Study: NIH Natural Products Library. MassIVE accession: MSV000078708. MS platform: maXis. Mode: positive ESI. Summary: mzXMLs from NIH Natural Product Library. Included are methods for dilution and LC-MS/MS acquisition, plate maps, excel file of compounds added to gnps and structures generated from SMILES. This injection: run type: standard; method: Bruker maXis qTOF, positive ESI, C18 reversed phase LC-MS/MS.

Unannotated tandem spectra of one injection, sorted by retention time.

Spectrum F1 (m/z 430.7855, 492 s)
158.9618 / 100.00
109.1057 / 64.01
160.9396 / 54.00
156.9501 / 52.00
242.9606 / 48.00
130.1550 / 45.00
365.1178 / 45.00
226.9465 / 41.99
428.3525 / 40.99
393.2890 / 38.99
184.8821 / 37.01
312.2956 / 37.01
249.9877 / 34.01
311.2934 / 34.01
416.1856 / 34.01
155.0137 / 29.00
187.0752 / 26.00
428.2207 / 20.00
331.8834 / 5.00

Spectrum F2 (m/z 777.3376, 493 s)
265.9643 / 100.00
774.5626 / 73.22
734.8052 / 68.98
342.2218 / 63.37
218.9089 / 60.54
158.9662 / 59.13
396.3063 / 59.13
705.5296 / 59.13
775.4814 / 59.13
226.9498 / 56.30
706.6801 / 56.30
200.9525 / 54.93
243.9357 / 54.93
299.1767 / 54.93
564.6974 / 54.93
612.0323 / 54.93
699.5293 / 54.93
212.9923 / 52.10
298.9323 / 52.10
315.1828 / 52.10
457.2250 / 52.10
477.1804 / 52.10

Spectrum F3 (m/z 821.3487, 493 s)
226.9535 / 100.00
376.9211 / 35.25
669.1565 / 35.25
107.0593 / 33.82
117.0947 / 33.82
344.3273 / 33.82
175.0364 / 33.10
749.1989 / 33.10
322.2035 / 32.39
818.6422 / 32.39
236.1071 / 31.67
336.1482 / 31.67
417.2216 / 31.67
210.9032 / 30.93
398.1905 / 30.93
482.2894 / 30.93
600.9406 / 30.93
670.5472 / 30.93
753.4049 / 30.93
468.8437 / 30.21
483.1504 / 30.21
749.5585 / 30.21

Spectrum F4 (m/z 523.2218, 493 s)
415.3010 / 100.00
371.1628 / 98.20
489.3169 / 98.20
298.3533 / 94.53
134.1082 / 87.26
107.9715 / 85.46
128.0024 / 81.86
123.0369 / 78.19
386.1735 / 74.58
481.2754 / 74.58
521.5831 / 74.58
271.3321 / 70.91
483.3608 / 69.08
133.9792 / 67.28
184.8845 / 63.64
252.8769 / 61.81
521.2513 / 60.01
521.4104 / 60.01
136.1070 / 58.17
441.3342 / 58.17
521.3341 / 58.17
381.1990 / 54.54

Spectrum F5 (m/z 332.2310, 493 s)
240.2746 / 100.00
119.0801 / 36.82
129.9919 / 30.57
263.1722 / 30.57
120.0834 / 29.86
294.2195 / 25.00
225.8358 / 23.61
316.1800 / 22.91
314.2542 / 22.22
318.2076 / 22.22
330.2266 / 22.22
137.1142 / 21.53
224.1461 / 21.53
283.3497 / 20.84
177.0301 / 18.75
330.1941 / 18.05

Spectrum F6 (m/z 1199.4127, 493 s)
487.8343 / 100.00
226.9562 / 87.92
453.8629 / 81.02
466.2143 / 75.83
1076.7095 / 75.83
119.0887 / 74.12
468.3870 / 72.41
704.4280 / 72.41
207.9567 / 70.69
349.9265 / 70.69
357.1376 / 70.69
561.0239 / 70.69
601.1470 / 70.69
644.8542 / 68.94
1160.0055 / 68.94
372.1566 / 67.22
386.1813 / 67.22
320.8651 / 65.51
610.4429 / 65.51
287.9615 / 63.80
431.8858 / 63.80
544.9431 / 63.80

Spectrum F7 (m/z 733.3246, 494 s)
158.9633 / 100.00
226.9536 / 50.42
252.1575 / 42.73
576.1296 / 42.73
731.7392 / 41.03
697.3943 / 39.30
658.8895 / 38.45
136.1558 / 37.61
569.3233 / 37.61
593.3636 / 37.61
517.3648 / 36.76
615.4496 / 36.76
129.9861 / 35.88
342.1042 / 35.88
433.2977 / 35.88
480.4077 / 35.88
582.3711 / 35.88
731.6262 / 35.88
303.3464 / 34.18
253.8766 / 33.33
371.1707 / 33.33
100.9626 / 32.48

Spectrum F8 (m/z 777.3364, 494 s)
371.1574 / 100.00
226.9499 / 98.72
701.7899 / 73.72
216.9221 / 72.39
209.0806 / 68.44
365.1866 / 67.11
273.1088 / 61.88
617.4608 / 60.55
219.1741 / 57.94
491.9756 / 57.94
281.0530 / 56.61
640.7372 / 56.61
252.8850 / 55.28
363.6744 / 55.28
158.9663 / 53.94
442.3134 / 53.94
368.0332 / 52.66
372.1722 / 52.66
456.8424 / 52.66
460.1408 / 52.66
473.8563 / 52.66
691.2532 / 52.66

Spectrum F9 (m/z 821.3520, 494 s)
226.9469 / 100.00
452.3443 / 60.89
357.0627 / 55.44
602.3811 / 55.44
107.9654 / 51.08
818.5776 / 51.08
409.2759 / 50.00
131.1356 / 46.76
284.8477 / 46.76
752.3569 / 45.64
719.5904 / 44.56
771.8726 / 44.56
167.1414 / 43.48
184.8904 / 42.39
246.1416 / 42.39
332.1102 / 42.39
570.3514 / 42.39
419.9257 / 41.31
817.5579 / 41.31
159.8735 / 40.23
205.0796 / 40.23
786.5338 / 40.23

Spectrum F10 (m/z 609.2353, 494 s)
283.2630 / 100.00
576.3784 / 92.07
142.0758 / 90.79
606.4235 / 84.18
249.0730 / 77.62
552.6318 / 71.06
320.8582 / 69.74
607.4082 / 69.74
265.9532 / 64.45
538.3476 / 64.45
276.1895 / 63.13
355.0647 / 61.85
508.0948 / 60.53
136.1071 / 59.21
238.8739 / 59.21
258.1464 / 56.56
296.9023 / 56.56
255.2325 / 55.24
415.0417 / 55.24
605.4367 / 55.24
148.9221 / 53.92
294.1617 / 53.92

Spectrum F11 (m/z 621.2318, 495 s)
619.4399 / 100.00
619.3987 / 49.72
618.4398 / 37.74
540.4045 / 35.95
619.2836 / 34.73
309.9263 / 32.34
617.9258 / 32.34
122.0192 / 29.35
311.3118 / 28.75
148.9367 / 27.55
279.1444 / 27.55
388.0730 / 27.55
428.1181 / 27.55
536.2624 / 27.55
144.0776 / 26.35
310.3329 / 26.35
226.9439 / 24.56
239.0246 / 24.56
342.1926 / 24.56
585.3527 / 24.56
621.2400 / 24.56
145.0974 / 23.96

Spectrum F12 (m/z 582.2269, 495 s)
226.9480 / 100.00
579.4077 / 80.87
575.2748 / 67.63
158.9651 / 64.70
179.9604 / 61.78
468.7233 / 61.78
184.8848 / 60.28
198.9666 / 60.28
309.8842 / 60.28
147.0530 / 57.35
579.3359 / 57.35
371.1631 / 52.92
408.4066 / 52.92
330.3390 / 50.00
513.7541 / 47.08
167.9890 / 45.57
347.1623 / 45.57
505.3305 / 45.57
372.1683 / 42.65
